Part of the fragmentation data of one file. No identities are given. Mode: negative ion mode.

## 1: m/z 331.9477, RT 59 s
strong (>30%): 329.9541

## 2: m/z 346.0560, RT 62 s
strong (>30%): 346.0566

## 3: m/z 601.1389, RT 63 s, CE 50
strong (>30%): 601.1390 96.9692 259.0221
medium (5-30%): 78.9583 503.1651
weak (<5%): 260.0268 439.0799 199.0009 179.0546 78.9699 504.1638

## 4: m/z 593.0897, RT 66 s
strong (>30%): 333.0597
medium (5-30%): 334.0631 519.0518
weak (<5%): 335.0611

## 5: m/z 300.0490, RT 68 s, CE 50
strong (>30%): 78.9588 300.0489

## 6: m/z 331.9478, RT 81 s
strong (>30%): 331.9477

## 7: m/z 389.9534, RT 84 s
strong (>30%): 389.9526

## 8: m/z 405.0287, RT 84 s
strong (>30%): 405.0281

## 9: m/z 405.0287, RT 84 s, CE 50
strong (>30%): 191.0200
medium (5-30%): 111.0088
weak (<5%): 87.0081 192.0247

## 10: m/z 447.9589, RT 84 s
strong (>30%): 447.9579

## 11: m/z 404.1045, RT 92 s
strong (>30%): 404.1048

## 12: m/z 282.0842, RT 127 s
strong (>30%): 282.0847

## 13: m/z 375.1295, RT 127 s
strong (>30%): 375.1299

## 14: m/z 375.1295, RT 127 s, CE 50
strong (>30%): 177.0571 162.0312

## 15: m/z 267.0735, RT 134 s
strong (>30%): 267.0738

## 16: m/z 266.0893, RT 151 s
strong (>30%): 266.0900

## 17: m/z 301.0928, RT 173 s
strong (>30%): 301.0933

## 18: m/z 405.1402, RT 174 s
strong (>30%): 405.1392

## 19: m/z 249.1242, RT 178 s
strong (>30%): 249.1241

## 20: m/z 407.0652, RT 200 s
strong (>30%): 295.1035
medium (5-30%): 296.1079
weak (<5%): 297.1064

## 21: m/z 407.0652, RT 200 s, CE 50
strong (>30%): 156.9967 319.0499
medium (5-30%): 407.0667
weak (<5%): 157.9991

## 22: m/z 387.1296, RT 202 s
strong (>30%): 267.0735

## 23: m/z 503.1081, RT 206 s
strong (>30%): 387.1293
medium (5-30%): 388.1323
weak (<5%): 389.1379

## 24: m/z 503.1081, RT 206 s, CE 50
strong (>30%): 96.9597
weak (<5%): 98.9554

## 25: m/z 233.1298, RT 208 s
strong (>30%): 233.1293

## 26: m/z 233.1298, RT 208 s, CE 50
strong (>30%): 233.1290 119.0501
weak (<5%): 191.1187

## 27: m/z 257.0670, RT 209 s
strong (>30%): 257.0669

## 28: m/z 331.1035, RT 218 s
strong (>30%): 331.1039

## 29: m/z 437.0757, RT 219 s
strong (>30%): 437.0757

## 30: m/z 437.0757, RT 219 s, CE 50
strong (>30%): 187.0071 171.9839 437.0760
medium (5-30%): 349.0595 154.9819 188.0101
weak (<5%): 136.9917 350.0652 189.0055

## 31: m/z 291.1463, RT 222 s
strong (>30%): 289.1299

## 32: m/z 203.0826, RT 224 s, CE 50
strong (>30%): 116.0514 142.0677

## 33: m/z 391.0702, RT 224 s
strong (>30%): 203.0829
medium (5-30%): 204.0872

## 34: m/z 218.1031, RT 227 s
strong (>30%): 218.1029

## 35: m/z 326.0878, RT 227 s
strong (>30%): 291.1466
medium (5-30%): 292.1497 289.1307
weak (<5%): 293.1512

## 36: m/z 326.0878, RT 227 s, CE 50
strong (>30%): 146.0264 326.0880 163.0275 59.0136

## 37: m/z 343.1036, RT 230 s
strong (>30%): 343.1033 341.1083

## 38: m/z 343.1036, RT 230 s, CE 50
strong (>30%): 181.0506 343.1051
medium (5-30%): 163.0394

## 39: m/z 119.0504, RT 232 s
strong (>30%): 119.0505

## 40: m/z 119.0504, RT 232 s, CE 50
strong (>30%): 119.0515

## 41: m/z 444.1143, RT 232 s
strong (>30%): 444.1154

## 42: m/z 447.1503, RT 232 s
strong (>30%): 447.1498

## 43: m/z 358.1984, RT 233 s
strong (>30%): 338.0880
medium (5-30%): 342.0822 339.0926 343.0859 343.0779

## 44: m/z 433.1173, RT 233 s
strong (>30%): 433.1179

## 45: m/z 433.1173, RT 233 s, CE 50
strong (>30%): 433.1172
weak (<5%): 163.0806

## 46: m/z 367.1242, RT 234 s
strong (>30%): 367.1246

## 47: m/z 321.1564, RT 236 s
strong (>30%): 321.1569

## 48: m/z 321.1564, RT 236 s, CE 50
strong (>30%): 149.0614
medium (5-30%): 134.0374 150.0644 321.1559 148.0533

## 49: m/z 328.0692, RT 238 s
strong (>30%): 328.0673

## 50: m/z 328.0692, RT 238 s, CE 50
strong (>30%): 166.0148 328.0668

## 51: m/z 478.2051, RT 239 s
strong (>30%): 380.1569
medium (5-30%): 381.1611
weak (<5%): 382.1615 379.1548

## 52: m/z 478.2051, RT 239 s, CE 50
strong (>30%): 419.1573
medium (5-30%): 420.1624
weak (<5%): 290.1132

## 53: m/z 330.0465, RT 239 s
strong (>30%): 330.0461

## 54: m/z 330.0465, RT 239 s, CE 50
strong (>30%): 330.0460 270.0258
medium (5-30%): 168.0299

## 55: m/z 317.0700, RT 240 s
strong (>30%): 315.0716 317.0699

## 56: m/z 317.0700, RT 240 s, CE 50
strong (>30%): 153.0165 211.0427 109.0300 149.0629 108.0207

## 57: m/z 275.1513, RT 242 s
strong (>30%): 275.1514

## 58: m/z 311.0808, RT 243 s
strong (>30%): 309.1191
medium (5-30%): 305.1232 306.1266

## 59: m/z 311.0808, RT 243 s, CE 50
strong (>30%): 311.0785
medium (5-30%): 119.0342

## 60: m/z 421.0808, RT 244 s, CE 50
strong (>30%): 333.0629 155.9870 171.0132
medium (5-30%): 421.0803 334.0682 318.0423 154.9837 173.0093

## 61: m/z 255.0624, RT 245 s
strong (>30%): 255.0627

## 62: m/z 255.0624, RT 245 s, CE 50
strong (>30%): 125.0360
medium (5-30%): 41.9986

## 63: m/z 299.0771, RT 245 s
strong (>30%): 299.0768

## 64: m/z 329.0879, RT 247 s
strong (>30%): 329.0875

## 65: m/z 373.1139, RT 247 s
strong (>30%): 373.1136

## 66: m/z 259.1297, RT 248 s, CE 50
strong (>30%): 128.0363 130.0889
medium (5-30%): 241.1187

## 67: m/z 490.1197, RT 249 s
strong (>30%): 490.1210

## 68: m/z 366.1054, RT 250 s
strong (>30%): 366.1053

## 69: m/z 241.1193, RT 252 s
strong (>30%): 241.1189

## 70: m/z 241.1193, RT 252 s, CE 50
strong (>30%): 197.1299
medium (5-30%): 198.1334

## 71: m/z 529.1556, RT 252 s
strong (>30%): 529.1544

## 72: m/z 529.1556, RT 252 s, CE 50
strong (>30%): 529.1567 193.0499 355.1032

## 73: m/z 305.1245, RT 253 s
strong (>30%): 305.1246

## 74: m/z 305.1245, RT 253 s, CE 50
strong (>30%): 305.1250
medium (5-30%): 143.0707

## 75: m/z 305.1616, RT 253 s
strong (>30%): 305.1619

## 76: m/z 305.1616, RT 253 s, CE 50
strong (>30%): 290.1357 149.0610 305.1616 289.1289 263.1440 134.0398
medium (5-30%): 290.1422 204.0654 133.0293 291.1354 247.1083 273.1086

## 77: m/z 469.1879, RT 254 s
strong (>30%): 469.1874

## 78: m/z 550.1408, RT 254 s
strong (>30%): 550.1415

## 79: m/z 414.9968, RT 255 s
strong (>30%): 315.0722
medium (5-30%): 316.0752
weak (<5%): 317.0756

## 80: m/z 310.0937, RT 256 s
strong (>30%): 310.0930

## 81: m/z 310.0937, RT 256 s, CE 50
strong (>30%): 147.0326 160.0417 310.0926 148.0389
medium (5-30%): 202.0518 174.0541

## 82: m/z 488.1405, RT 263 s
strong (>30%): 488.1401

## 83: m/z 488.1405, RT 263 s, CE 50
strong (>30%): 488.1392 164.0352
medium (5-30%): 108.0454
weak (<5%): 165.0396

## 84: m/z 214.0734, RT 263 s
strong (>30%): 214.0738

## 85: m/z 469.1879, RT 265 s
strong (>30%): 469.1875

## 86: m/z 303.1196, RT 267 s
strong (>30%): 303.1194

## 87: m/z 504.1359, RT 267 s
strong (>30%): 504.1360

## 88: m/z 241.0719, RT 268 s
strong (>30%): 241.0724

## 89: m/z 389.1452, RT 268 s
strong (>30%): 389.1456

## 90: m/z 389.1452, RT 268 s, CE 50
strong (>30%): 389.1448 227.0931

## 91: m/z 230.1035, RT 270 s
strong (>30%): 230.1040
